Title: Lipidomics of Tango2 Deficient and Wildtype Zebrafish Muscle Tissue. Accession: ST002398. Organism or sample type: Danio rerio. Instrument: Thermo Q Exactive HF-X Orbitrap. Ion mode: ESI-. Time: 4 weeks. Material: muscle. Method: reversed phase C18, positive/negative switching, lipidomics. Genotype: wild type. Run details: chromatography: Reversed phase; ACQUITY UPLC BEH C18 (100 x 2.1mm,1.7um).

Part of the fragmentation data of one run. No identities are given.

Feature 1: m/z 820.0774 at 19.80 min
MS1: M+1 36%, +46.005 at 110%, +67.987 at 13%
[137.057,117]; [193.236,157]; [218.140,433]; [218.165,413]; [248.206,131]; [301.700,248]; [339.158,133]; [564.623,147]; [820.080,1000]

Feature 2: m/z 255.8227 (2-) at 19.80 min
[219.845,1000]

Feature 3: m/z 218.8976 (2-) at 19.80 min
[60.669,161]; [61.987,413]; [127.869,375]; [128.870,287]; [129.866,582]; [158.893,192]; [160.842,536]; [170.987,283]; [172.883,258]; [174.989,1000]; [175.037,240]; [178.992,240]; [184.876,333]; [198.981,272]; [198.998,206]; [201.835,974]; [201.880,255]; [202.887,298]; [216.998,171]; [217.024,637]

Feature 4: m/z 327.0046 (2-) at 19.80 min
[53.636,17]; [60.944,47]; [129.037,15]; [152.782,16]; [156.740,19]; [209.021,18]; [238.843,16]; [278.986,23]; [286.993,81]; [307.001,207]; [327.005,1000]

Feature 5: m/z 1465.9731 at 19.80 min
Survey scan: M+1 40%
[267.715,271]; [513.056,334]; [709.098,1000]; [1112.514,301]

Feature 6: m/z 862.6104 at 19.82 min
[60.938,1000]; [104.041,304]; [213.014,702]; [342.202,325]; [701.927,488]

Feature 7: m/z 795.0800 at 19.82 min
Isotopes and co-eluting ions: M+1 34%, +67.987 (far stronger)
[60.943,492]; [60.946,406]; [132.959,242]; [213.014,397]; [288.845,241]; [710.904,859]; [795.079,1000]

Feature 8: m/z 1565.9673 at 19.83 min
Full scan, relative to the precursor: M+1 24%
[215.746,547]; [215.773,1000]; [232.598,144]; [263.517,122]; [357.682,168]; [461.775,135]; [832.038,156]

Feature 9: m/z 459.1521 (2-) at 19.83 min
[60.597,54]; [218.664,84]; [218.689,61]; [245.091,1000]; [459.151,300]

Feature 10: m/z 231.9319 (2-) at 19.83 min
[84.938,209]; [99.925,800]; [100.933,244]; [115.920,519]; [116.928,358]; [127.869,1000]; [128.877,145]; [129.936,278]; [134.046,124]; [142.944,265]; [143.951,387]; [144.923,183]; [157.931,147]; [159.860,386]; [175.942,867]; [181.897,580]; [185.950,230]; [186.873,126]; [186.934,398]; [187.942,500]; [204.884,239]; [218.663,383]

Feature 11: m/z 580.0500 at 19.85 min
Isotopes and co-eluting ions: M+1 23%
[60.889,8]; [60.936,9]; [60.939,10]; [215.102,7]; [215.131,16]; [215.164,65]; [215.197,16]; [215.224,9]; [301.709,11]; [347.029,13]; [367.035,102]; [491.048,17]; [511.042,8]; [559.041,18]; [560.045,28]; [580.050,1000]

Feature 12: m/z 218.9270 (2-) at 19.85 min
[60.871,265]; [61.987,279]; [127.869,239]; [128.870,188]; [129.866,637]; [159.893,157]; [160.841,558]; [170.988,160]; [172.883,186]; [174.989,614]; [175.037,206]; [178.992,190]; [184.876,267]; [198.982,263]; [199.000,166]; [201.835,756]; [201.879,273]; [202.886,274]; [215.239,1000]; [215.265,166]

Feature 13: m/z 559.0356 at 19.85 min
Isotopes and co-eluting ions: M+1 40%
[121.023,17]; [215.237,245]; [301.705,26]; [469.997,21]; [539.022,19]; [559.036,1000]

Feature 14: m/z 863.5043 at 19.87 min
[172.912,224]; [218.064,1000]; [218.090,415]

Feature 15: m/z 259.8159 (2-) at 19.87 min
[221.842,1000]; [223.839,611]

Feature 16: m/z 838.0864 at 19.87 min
[84.891,178]; [218.035,1000]; [283.063,182]; [343.423,167]; [351.340,151]; [386.970,163]; [809.278,216]; [838.085,354]

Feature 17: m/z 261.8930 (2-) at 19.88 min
[60.939,68]; [99.925,42]; [160.842,159]; [184.876,50]; [202.888,51]; [210.892,117]; [219.846,1000]; [220.853,84]; [223.839,708]; [224.907,72]; [225.836,80]; [228.904,200]; [242.919,199]; [246.869,423]; [261.893,544]; [279.858,163]

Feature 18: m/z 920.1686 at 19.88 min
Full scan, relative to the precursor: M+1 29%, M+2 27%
[255.200,429]; [408.171,369]; [702.775,1000]; [920.170,694]

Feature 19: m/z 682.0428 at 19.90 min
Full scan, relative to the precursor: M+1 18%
[60.941,90]; [143.010,203]; [213.015,449]; [215.022,122]; [215.048,487]; [229.011,47]; [239.010,46]; [453.034,1000]; [650.054,103]; [682.043,433]

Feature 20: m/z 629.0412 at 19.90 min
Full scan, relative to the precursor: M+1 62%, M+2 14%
[60.938,30]; [62.060,16]; [383.430,13]; [416.029,18]; [521.021,19]; [629.040,1000]

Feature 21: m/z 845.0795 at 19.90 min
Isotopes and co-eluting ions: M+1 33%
[73.879,341]; [102.924,360]; [132.948,355]; [213.012,377]; [301.703,485]; [371.926,289]; [845.075,1000]

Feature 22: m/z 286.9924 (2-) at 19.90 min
[57.214,24]; [59.024,30]; [60.655,55]; [73.040,29]; [83.367,26]; [88.879,28]; [95.464,25]; [95.943,24]; [216.990,36]; [217.280,122]; [217.306,57]; [226.993,43]; [236.995,69]; [266.985,165]; [286.992,1000]

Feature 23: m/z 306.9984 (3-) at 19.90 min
[90.456,18]; [141.467,21]; [173.285,20]; [214.926,28]; [217.281,140]; [222.550,18]; [259.001,25]; [266.989,75]; [286.992,165]; [307.000,1000]; [375.398,20]; [456.627,22]

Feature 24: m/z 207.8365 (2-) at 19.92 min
[125.873,534]; [127.870,1000]; [157.863,153]; [159.860,287]; [162.839,426]; [163.847,370]; [207.838,49]

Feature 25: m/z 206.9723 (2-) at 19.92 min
[75.002,50]; [118.992,500]; [125.873,231]; [127.870,410]; [157.863,65]; [159.860,108]; [162.839,177]; [162.982,1000]; [163.847,173]; [174.861,48]; [206.972,252]

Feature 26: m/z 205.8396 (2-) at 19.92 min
[125.873,1000]; [157.863,246]; [160.842,277]; [161.850,256]; [162.982,40]

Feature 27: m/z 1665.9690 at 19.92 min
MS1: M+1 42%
[143.773,383]; [152.475,411]; [203.411,436]; [218.975,1000]; [219.000,924]; [225.596,397]; [243.600,483]; [1439.662,469]

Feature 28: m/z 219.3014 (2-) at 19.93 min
[129.867,744]; [160.842,665]; [161.857,189]; [166.866,186]; [174.990,410]; [184.876,411]; [201.835,1000]; [201.879,385]; [202.887,345]

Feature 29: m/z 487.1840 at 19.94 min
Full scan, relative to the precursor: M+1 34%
[73.040,729]; [85.040,104]; [173.057,89]; [215.970,521]; [259.107,1000]; [426.988,59]; [487.183,739]

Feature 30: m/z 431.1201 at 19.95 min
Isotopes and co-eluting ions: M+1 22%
[70.968,47]; [110.955,58]; [125.097,44]; [143.050,54]; [160.842,65]; [162.839,51]; [171.058,66]; [173.058,434]; [187.100,62]; [199.038,739]; [219.090,255]; [231.010,78]; [231.075,1000]; [390.995,108]; [392.007,61]; [411.004,223]; [424.802,51]; [431.121,182]
